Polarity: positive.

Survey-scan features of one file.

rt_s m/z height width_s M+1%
585 146.985 7.1e0 5 -
585 129.947 4.1e0 4 -
586 143.963 2.9e1 3 -
586 155.977 7.1e0 5 -
587 113.016 1.5e1 9 -
587 183.979 4.1e0 6 -
587 101.509 9.8e0 4 -
588 115.970 3.0e1 3 -
588 350.272 6.1e0 6 -
588 102.037 5.1e0 5 -
588 140.999 1.7e1 6 -
589 141.961 7.7e1 9 -
589 110.019 4.3e1 17 -
589 303.875 1.0e1 4 -
589 112.960 1.5e1 5 -
589 114.079 1.3e1 5 -
589 142.986 9.1e0 5 -
590 258.870 7.1e0 6 -
591 111.522 2.6e1 5 -
591 241.888 2.5e1 4 -
592 200.005 8.1e0 5 -
592 143.968 2.6e1 4 -
593 112.521 1.8e1 5 -
593 158.004 1.0e1 4 -
593 126.975 7.1e0 4 -
593 100.966 6.1e0 3 -
593 110.520 4.1e0 8 -
594 183.083 2.8e1 7 -
594 101.506 6.1e0 6 -
594 100.010 7.1e0 6 -
595 145.933 1.7e1 7 -
595 112.517 1.5e1 6 -
595 321.909 6.1e0 5 -
596 112.017 7.7e1 26 15
596 154.997 3.0e1 9 -
596 112.963 1.7e1 3 -
597 110.020 4.6e1 16 -
597 117.955 1.4e1 5 -
598 149.953 8.4e0 4 -
598 100.015 8.2e0 4 -
599 113.016 1.2e1 3 -
599 467.279 1.1e1 3 -
600 143.962 2.3e1 8 -
601 415.218 7.0e1 4 -
601 128.955 6.1e1 22 -
601 139.993 4.5e1 8 -
601 130.970 5.3e1 9 -
602 446.264 5.0e1 7 -
602 110.521 1.2e1 3 -
602 144.978 4.2e0 5 -
602 102.087 1.0e1 4 -
603 141.968 7.8e1 10 -
603 124.954 7.1e0 3 -
603 154.993 2.4e1 4 -
603 114.073 7.1e0 4 -
604 126.978 5.1e0 4 -
605 138.987 1.0e1 4 -
606 415.217 5.3e1 4 -
607 100.509 3.7e1 32 -
607 157.995 7.3e0 4 -
607 159.984 1.4e1 4 -
607 100.012 9.1e0 4 -
607 163.108 6.1e0 6 -
608 110.022 3.3e1 4 -
608 111.523 2.3e1 4 -
608 112.516 1.5e1 8 -
608 165.991 1.1e1 5 -
609 241.887 2.6e1 3 -
610 113.967 8.1e1 38 -
610 169.983 1.7e1 3 -
611 139.991 3.9e1 4 -
611 184.991 2.7e1 4 -
611 110.517 8.1e0 5 -
612 111.519 2.9e1 5 -
612 143.968 2.6e1 3 -
612 149.952 6.1e0 3 -
612 102.082 5.6e0 3 -
613 191.182 1.5e1 6 -
613 147.966 7.4e0 6 -
614 730.285 4.8e1 3 -
614 199.990 1.1e1 7 -
614 245.876 7.1e0 4 -
614 337.243 9.5e1 11 -
614 346.300 5.6e1 3 -
614 241.890 2.4e1 6 -
614 113.014 1.3e1 8 -
615 201.013 1.2e1 5 -
615 406.180 9.1e0 4 -
615 660.363 2.1e1 5 -
615 568.253 8.5e0 4 -
615 110.523 6.1e0 4 -
616 694.409 8.8e1 12 -
616 659.381 5.2e1 6 -
616 143.962 2.7e1 11 -
617 141.967 7.0e1 11 -
617 700.359 5.1e1 5 -
617 117.960 9.1e0 5 -
617 101.069 1.0e1 6 -
617 779.299 9.1e0 5 -
617 705.874 5.1e0 3 -
618 184.993 2.6e1 3 -
618 149.960 1.1e1 6 -
618 366.667 1.0e1 5 -
619 367.665 1.6e1 6 -
619 474.248 7.1e0 4 -
619 141.000 2.0e1 3 -
619 114.976 1.3e1 4 -
620 700.377 4.7e1 3 -
620 516.345 3.0e0 4 -
621 182.993 2.3e1 4 -
621 113.021 1.6e1 5 -
621 159.975 1.6e1 8 -
622 110.019 4.4e1 25 -
622 115.966 2.8e1 5 -
622 111.981 2.4e1 23 -
623 130.972 4.2e1 4 -
623 111.517 2.2e1 6 -
624 381.271 2.1e1 5 -
624 117.956 7.1e0 4 -
624 275.894 5.1e0 3 -
624 143.967 3.1e1 7 -
624 406.175 1.0e1 3 -
624 110.518 5.1e0 3 -
626 181.125 1.6e1 6 -
626 368.143 1.6e1 4 -
626 100.011 1.2e1 4 -
626 102.036 6.7e0 8 -
626 112.514 1.4e1 6 -
626 114.073 7.7e0 8 -
627 186.966 5.2e1 7 -
627 112.957 1.5e1 5 -
627 156.990 8.5e0 4 -
627 145.943 1.9e1 5 -
627 101.078 8.1e0 4 -
628 128.956 5.3e1 14 -
628 492.259 2.0e1 3 -
628 117.965 1.7e1 4 -
628 112.017 9.1e1 39 -
629 143.961 2.3e1 6 -
629 171.989 1.2e1 6 -
630 313.252 5.1e0 4 -
630 261.222 2.5e1 3 -
630 492.274 1.9e1 3 -
630 366.376 1.1e1 4 -
631 731.274 2.7e1 4 -
631 140.962 8.1e0 7 -
631 172.985 5.4e0 5 -
632 258.901 1.6e1 6 -
632 355.285 1.1e1 5 -
632 337.280 8.8e0 8 -
632 694.404 7.8e1 7 -
632 156.964 9.4e0 3 -
632 147.930 4.1e0 4 -
633 141.967 6.9e1 11 -
634 293.211 1.0e1 4 -
634 699.363 9.6e1 7 -
634 115.967 3.2e1 6 -
634 695.413 3.2e1 8 -
634 367.633 1.3e1 5 -
634 573.192 6.1e0 4 -
635 130.969 3.7e1 5 -
635 303.888 7.3e0 3 -
635 138.996 9.1e0 7 -
636 110.525 9.1e0 3 -
637 113.967 7.2e1 53 -
638 183.005 1.7e1 4 -
638 101.503 7.7e0 6 -
639 139.996 4.8e1 5 -
640 229.144 7.1e0 4 -
641 172.013 7.6e0 4 -
641 130.973 3.8e1 7 -
642 201.005 7.1e0 6 -
642 112.967 1.5e1 4 -
642 100.003 5.7e0 6 -
643 274.872 1.3e1 5 -
643 154.988 2.6e1 3 -
643 101.509 5.9e0 3 -
644 111.521 2.9e1 21 -
644 617.274 2.2e1 5 -
645 519.332 8.5e1 8 -
645 128.958 4.6e1 5 -
645 186.964 5.2e1 11 -
645 169.977 1.8e1 3 -
646 156.972 1.1e1 6 -
646 157.999 1.0e1 7 -
646 101.506 8.1e0 4 -
646 139.992 5.2e1 6 -
646 115.969 3.5e1 10 -
646 130.966 3.5e1 8 -
646 241.892 2.8e1 4 -
647 143.966 2.9e1 6 -
648 100.012 1.0e1 4 -
648 101.501 5.1e0 4 -
649 186.969 5.7e1 3 -
649 184.991 2.9e1 5 -
650 100.511 3.2e1 6 -
650 154.992 2.7e1 5 -
650 139.036 5.3e0 4 -
650 156.978 1.7e1 5 -
651 111.980 2.0e1 4 -
652 143.968 2.9e1 6 -
652 335.254 2.4e1 3 -
652 140.989 1.8e1 7 -
652 174.960 5.1e0 5 -
652 128.959 4.8e1 4 -
653 100.508 4.6e1 35 -
653 114.073 9.6e0 3 -
654 110.020 4.6e1 12 -
654 112.015 8.9e1 5 -
654 100.022 6.3e0 5 -
654 126.965 4.5e0 5 -
655 101.511 6.1e0 4 -
656 153.993 1.1e1 6 -
656 166.005 9.1e0 3 -
657 141.969 7.9e1 4 -
657 130.970 4.1e1 13 -
657 149.955 1.0e1 3 -
657 199.998 7.1e0 4 -
658 143.010 4.5e0 5 -
658 112.960 1.1e1 6 -
659 282.933 6.1e0 4 -
659 1016.572 5.1e0 3 -
660 110.020 4.3e1 6 -
660 278.226 3.4e1 4 -
662 156.982 1.7e1 5 -
664 113.016 2.3e1 7 -
664 169.977 1.7e1 6 -
664 102.093 6.1e0 5 -
664 184.986 2.9e1 5 -
665 139.991 5.3e1 12 -
665 130.969 3.3e1 5 -
665 111.985 1.7e1 5 -
665 172.986 1.1e1 6 -
665 183.974 4.1e0 5 -
665 126.967 1.5e1 4 -
665 163.994 7.1e0 5 -
666 101.504 6.1e0 3 -
666 417.242 3.0e0 5 -
667 100.510 4.8e1 10 -
667 159.964 9.8e0 4 -
668 163.990 1.0e1 4 -
668 140.963 8.7e0 4 -
668 149.980 6.7e0 3 -
669 112.521 1.8e1 8 -
669 153.988 1.7e1 2 -
670 277.218 4.4e1 3 -
670 157.000 1.5e1 6 -
670 337.276 3.7e1 4 -
671 158.964 8.5e1 7 -
671 130.969 3.4e1 12 -
671 479.295 9.1e1 4 -
672 542.330 5.0e1 6 -
672 100.008 1.2e1 4 -
673 281.091 1.3e1 4 -
673 126.972 8.1e0 6 -
674 115.970 2.9e1 3 -
675 487.247 5.5e1 3 -
675 240.099 2.1e1 6 -
675 139.022 8.2e0 3 -
675 143.016 8.1e0 4 -
676 527.242 7.9e1 8 -
676 334.258 7.5e1 4 -
676 140.994 2.6e1 6 -
676 337.272 3.7e1 6 -
676 101.066 1.0e1 3 -
676 461.232 5.5e0 5 -
676 163.102 4.1e0 4 -
677 113.020 2.0e1 7 -
677 114.969 7.1e0 7 -
677 114.020 5.1e0 5 -
678 479.301 7.6e1 8 -
678 538.307 2.1e1 4 -
678 505.262 7.3e1 9 -
678 139.992 5.9e1 10 -
678 617.199 4.9e0 4 -
678 108.970 3.0e0 4 -
679 146.976 6.1e0 5 -
679 101.038 3.7e0 4 -
679 354.285 3.0e1 6 -
680 412.212 1.6e1 4 -
680 523.358 1.4e1 3 -
681 113.965 5.7e1 5 -
681 128.956 4.3e1 26 -
682 163.108 5.1e0 4 -
682 141.000 2.8e1 6 -
682 111.983 1.8e1 5 -
683 223.994 1.5e1 4 -
683 137.972 9.1e0 4 -
683 113.016 1.8e1 5 -
684 115.965 2.9e1 2 -
685 101.068 1.1e1 8 -
685 537.314 5.9e1 6 -
685 117.962 1.3e1 7 -
686 533.361 9.1e0 3 -
686 126.961 8.1e0 4 -
686 353.277 8.0e1 5 -
686 144.988 1.1e1 5 -
686 147.949 9.1e0 4 -
687 601.276 2.8e1 6 -
687 579.289 1.0e2 7 30
688 114.958 5.1e0 6 -
689 110.017 4.3e1 3 -
689 184.993 3.6e1 9 -
689 143.966 2.9e1 4 -
689 263.245 9.1e0 4 -
690 113.967 6.0e1 12 -
691 635.215 3.1e1 5 -
691 601.251 2.2e1 9 -
691 101.511 1.0e1 6 -
692 158.967 8.1e1 8 -
692 452.236 2.7e1 5 -
692 111.978 1.5e1 5 -
692 111.523 3.9e1 16 -
692 151.984 5.1e0 3 -
693 112.520 2.1e1 10 -
694 110.020 5.0e1 31 -
694 111.518 2.5e1 6 -
695 261.225 3.4e1 10 -
695 114.078 1.1e1 4 -
695 582.260 5.1e0 3 -
695 184.987 3.6e1 5 -
695 406.190 1.1e1 4 -
696 139.996 4.9e1 4 -
696 636.211 1.8e1 4 -
696 101.009 8.1e0 5 -
697 101.071 1.4e1 4 -
697 126.972 7.4e0 4 -
697 111.524 3.8e1 6 -
697 113.022 2.1e1 2 -
697 101.076 1.2e1 11 -
698 333.247 7.5e1 14 -
698 469.233 6.0e1 4 -
698 100.510 4.2e1 23 -
698 354.276 3.5e1 5 -
698 138.982 9.1e0 7 -
698 100.967 6.1e0 5 -
698 505.257 2.1e1 8 -
698 110.523 8.1e0 10 -
699 538.306 3.9e1 4 -
699 101.050 4.2e0 6 -
699 110.968 4.1e0 4 -
700 111.983 1.5e1 3 -
701 110.022 4.4e1 3 -
701 336.269 3.6e1 5 -
701 103.953 5.1e0 4 -
701 174.979 5.5e0 3 -
701 110.975 4.1e0 5 -
702 111.519 3.9e1 5 -
702 159.969 9.5e0 6 -
702 102.095 6.1e0 3 -
702 116.971 5.1e0 3 -
703 241.886 2.3e1 6 -
703 125.971 1.2e1 5 -
703 138.990 1.2e1 8 -
703 114.074 9.1e0 8 -
703 469.232 5.5e1 6 -
704 186.968 5.2e1 10 -
705 143.963 3.5e1 6 -
705 149.940 5.1e0 4 -
705 579.309 3.3e1 4 -
705 112.958 8.7e0 7 -
706 158.969 8.1e1 10 -
706 101.502 8.1e0 5 -
706 184.990 4.0e1 8 -
707 601.243 1.4e1 4 -
707 145.952 1.1e1 6 -
707 126.980 9.1e0 4 -
707 114.975 8.1e0 7 -
708 100.009 1.7e1 9 -
708 137.973 1.3e1 5 -
708 149.026 4.1e0 3 -
708 159.957 5.3e0 6 -
709 141.001 2.4e1 5 -
710 140.959 1.8e1 3 -
710 108.957 5.1e0 6 -
710 141.966 7.2e1 3 -
710 115.966 2.7e1 17 -
710 637.209 9.1e0 3 -
710 153.968 8.1e0 5 -
711 111.523 3.7e1 11 -
711 126.971 1.3e1 4 -
711 114.968 1.1e1 5 -
711 223.996 2.2e1 9 -
712 337.279 6.4e1 5 -
712 130.973 3.4e1 11 -
712 178.990 1.4e1 3 -
712 128.957 4.4e1 7 -
713 153.994 7.1e0 8 -
714 138.977 1.1e1 3 -
714 101.973 4.8e0 5 -
714 580.304 1.5e1 5 -
715 114.071 1.0e1 7 -
715 159.974 1.2e1 6 -
715 157.994 7.1e0 6 -
715 102.097 4.1e0 4 -
716 149.991 8.8e0 4 -
716 128.956 3.6e1 3 -
716 142.983 1.5e1 4 -
716 139.021 7.4e0 3 -
717 112.519 2.4e1 6 -
